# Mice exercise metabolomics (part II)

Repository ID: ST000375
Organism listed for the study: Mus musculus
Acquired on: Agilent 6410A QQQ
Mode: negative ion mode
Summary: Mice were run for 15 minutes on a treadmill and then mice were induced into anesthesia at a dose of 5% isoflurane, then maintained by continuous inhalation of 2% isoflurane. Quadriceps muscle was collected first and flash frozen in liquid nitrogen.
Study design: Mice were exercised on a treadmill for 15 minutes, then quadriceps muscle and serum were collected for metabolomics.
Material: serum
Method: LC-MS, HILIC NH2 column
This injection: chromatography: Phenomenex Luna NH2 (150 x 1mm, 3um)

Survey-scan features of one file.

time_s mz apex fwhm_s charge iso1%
1437 198.960 1.0e3 12 - -
1437 412.829 9.0e2 39 - -
1438 339.035 8.6e2 6 - -
1438 578.819 8.4e2 34 - -
1439 287.914 2.2e3 13 - -
1439 194.908 1.5e3 9 - -
1439 397.865 1.4e3 4 - -
1440 249.041 2.0e3 15 - -
1440 197.811 1.7e3 28 - -
1440 331.921 1.3e3 65 - -
1440 191.023 1.2e3 18 - -
1440 230.919 9.8e2 39 - -
1440 199.001 8.5e2 13 - -
1440 339.031 8.5e2 10 - -
1441 259.925 2.1e3 25 - -
1441 208.074 1.6e3 41 - -
1441 297.826 1.4e3 20 - -
1441 475.845 1.0e3 167 - -
1441 116.966 9.2e2 16 - -
1441 143.111 8.5e2 11 - -
1441 212.933 7.8e2 21 - -
1442 311.914 1.9e3 17 - -
1443 186.978 1.3e3 79 - -
1443 503.275 9.7e2 13 - -
1443 318.892 9.2e2 13 - -
1444 194.912 1.5e3 8 - -
1444 156.948 1.4e3 18 - -
1445 198.956 1.2e3 8 - -
1445 456.835 9.2e2 13 - -
1445 476.845 8.2e2 100 - -
1446 325.022 1.1e3 17 - -
1446 115.081 8.2e2 15 - -
1446 365.893 7.7e2 6 - -
1447 119.034 2.4e3 20 - -
1447 313.913 1.6e3 23 - -
1447 257.821 1.2e3 17 - -
1447 293.893 9.2e2 46 - -
1447 211.935 7.9e2 20 - -
1448 260.923 1.4e3 29 - -
1448 274.884 1.3e3 46 - -
1448 352.861 1.3e3 22 - -
1448 173.081 7.9e2 9 - -
1449 176.052 2.5e3 19 - -
1449 287.919 1.9e3 13 - -
1449 196.909 1.4e3 25 - -
1449 285.054 1.2e3 12 - -
1449 199.007 9.7e2 21 - -
1450 503.281 8.2e2 19 - -
1453 257.933 2.4e3 7 - -
1453 338.902 2.1e3 62 - -
1453 534.813 1.4e3 123 - -
1454 259.929 1.9e3 13 - -
1454 366.896 1.3e3 14 - -
1454 209.072 1.0e3 30 - -
1454 372.980 8.7e2 13 - -
1455 214.922 2.2e3 11 - -
1455 440.881 2.1e3 14 - -
1455 156.953 1.6e3 9 - -
1455 397.870 1.5e3 66 - -
1455 257.827 1.3e3 12 - -
1455 160.850 1.2e3 19 - -
1455 352.865 1.1e3 4 - -
1455 293.899 8.6e2 29 - -
1456 311.919 1.9e3 11 - -
1456 439.880 1.1e3 52 - -
1456 253.026 8.5e2 32 - -
1456 199.814 8.5e2 6 - -
1457 310.910 2.3e3 13 - -
1457 197.816 1.6e3 18 - -
1457 276.939 1.5e3 9 - -
1457 195.818 1.3e3 15 - -
1457 198.961 1.2e3 10 - -
1457 194.913 1.2e3 5 - -
1457 194.947 8.4e2 7 - -
1459 414.880 1.3e3 36 1 36
1459 456.833 1.1e3 11 - -
1459 263.063 8.7e2 23 - -
1460 285.104 1.5e3 9 - -
1462 412.827 7.8e2 13 - -
1463 209.941 2.0e3 23 - -
1463 196.913 1.2e3 16 - -
1463 352.861 9.5e2 10 - -
1463 289.919 9.2e2 11 - -
1463 365.895 7.9e2 10 - -
1464 256.244 8.9e2 8 - -
1465 116.968 1.2e3 36 - -
1466 198.964 8.9e2 10 - -
1467 311.913 2.0e3 30 - -
1467 155.951 1.8e3 18 - -
1467 193.060 1.2e3 28 - -
1467 395.872 1.2e3 31 - -
1467 398.867 1.1e3 87 - -
1467 253.022 9.6e2 15 - -
1468 174.960 2.4e3 6 - -
1468 197.813 1.8e3 21 - -
1468 283.271 1.6e3 28 - -
1468 297.826 1.6e3 10 - -
1468 143.113 8.0e2 22 - -
1469 287.923 2.3e3 11 - -
1469 414.887 1.1e3 15 - -
1469 209.076 8.3e2 9 - -
1469 174.067 7.8e2 24 - -
1470 335.908 2.4e3 41 - -
1470 331.921 1.2e3 18 - -
1470 442.873 1.0e3 50 - -
1470 230.923 1.0e3 21 - -
1470 177.046 1.0e3 23 - -
1471 259.925 2.0e3 35 - -
1471 195.815 1.4e3 11 - -
1471 257.824 1.3e3 20 - -
1471 365.896 7.8e2 17 - -
1472 352.864 1.0e3 9 - -
1472 350.867 7.7e2 8 - -
1474 287.917 2.2e3 26 - -
1474 214.918 1.6e3 18 - -
1474 489.279 7.9e2 28 - -
1474 173.082 7.9e2 21 - -
1475 196.908 1.3e3 27 - -
1475 192.076 8.1e2 9 - -
1476 289.912 1.0e3 21 - -
1476 230.919 8.2e2 12 - -
1477 332.920 2.1e3 95 - -
1477 255.828 1.3e3 35 - -
1477 439.877 8.8e2 10 - -
1479 337.904 2.5e3 50 - -
1479 119.034 2.1e3 6 - -
1479 261.062 1.6e3 20 - -
1479 366.894 1.5e3 22 - -
1479 285.105 1.3e3 8 - -
1479 521.987 1.0e3 26 - -
1479 263.058 9.8e2 16 - -
1479 219.850 9.8e2 58 - -
1480 601.953 1.3e3 16 - -
1480 194.912 1.1e3 12 - -
1480 329.926 1.0e3 27 - -
1481 249.042 2.3e3 10 - -
1481 440.876 2.2e3 31 - -
1482 176.049 2.0e3 22 - -
1482 272.887 1.7e3 19 - -
1482 157.127 1.5e3 26 - -
1482 352.861 8.7e2 5 - -
1483 208.077 1.1e3 20 - -
1483 290.903 7.8e2 8 - -
1484 276.937 1.7e3 20 - -
1484 456.837 9.0e2 31 - -
1484 199.006 9.0e2 13 - -
1485 209.939 1.9e3 11 - -
1485 214.921 1.8e3 4 - -
1485 198.958 1.3e3 11 - -
1485 578.820 8.4e2 72 - -
1486 59.018 1.0e3 27 - -
1486 253.019 1.0e3 10 - -
1487 311.917 2.2e3 8 - -
1487 283.269 1.8e3 15 - -
1487 176.052 1.7e3 8 - -
1487 260.925 1.5e3 45 - -
1487 253.025 8.2e2 11 - -
1488 156.951 1.7e3 27 - -
1488 297.828 1.4e3 19 - -
1488 318.893 1.0e3 18 - -
1490 209.072 1.1e3 8 - -
1490 370.874 9.0e2 22 - -
1491 197.817 1.6e3 6 - -
1492 310.910 2.0e3 10 - -
1492 211.938 9.1e2 29 - -
1493 487.292 9.8e2 16 - -
1493 290.911 9.0e2 16 - -
1493 171.149 8.4e2 7 - -
1494 318.893 8.4e2 22 - -
1495 1040.040 2.3e3 5 - -
1495 982.997 2.0e3 327 1 20
1495 958.973 1.6e3 124 - -
1495 806.990 1.0e3 143 - -
1496 364.893 2.5e3 7 - -
1496 156.949 1.2e3 7 - -
1496 395.873 1.1e3 29 - -
1497 249.043 2.4e3 19 - -
1497 253.020 1.1e3 7 - -
1497 294.895 8.3e2 38 - -
1498 380.911 1.1e3 78 - -
1500 209.938 1.8e3 7 - -
1500 261.060 1.8e3 7 - -
1500 370.874 1.2e3 12 - -
1500 209.074 9.3e2 9 - -
1502 332.920 1.8e3 20 - -
1502 208.076 1.4e3 18 - -
1502 276.935 1.4e3 20 - -
1503 310.909 2.3e3 10 - -
1503 440.876 1.8e3 22 - -
1503 357.000 7.9e2 33 - -
1504 297.827 1.6e3 39 - -
1504 230.921 1.2e3 14 - -
1504 248.979 1.2e3 10 - -
1504 177.045 1.1e3 38 - -
1504 195.037 8.4e2 16 - -
1504 256.241 7.8e2 22 - -
1505 313.915 1.9e3 10 - -
1505 274.887 1.3e3 17 - -
1505 352.863 9.6e2 20 - -
1506 196.911 1.4e3 14 - -
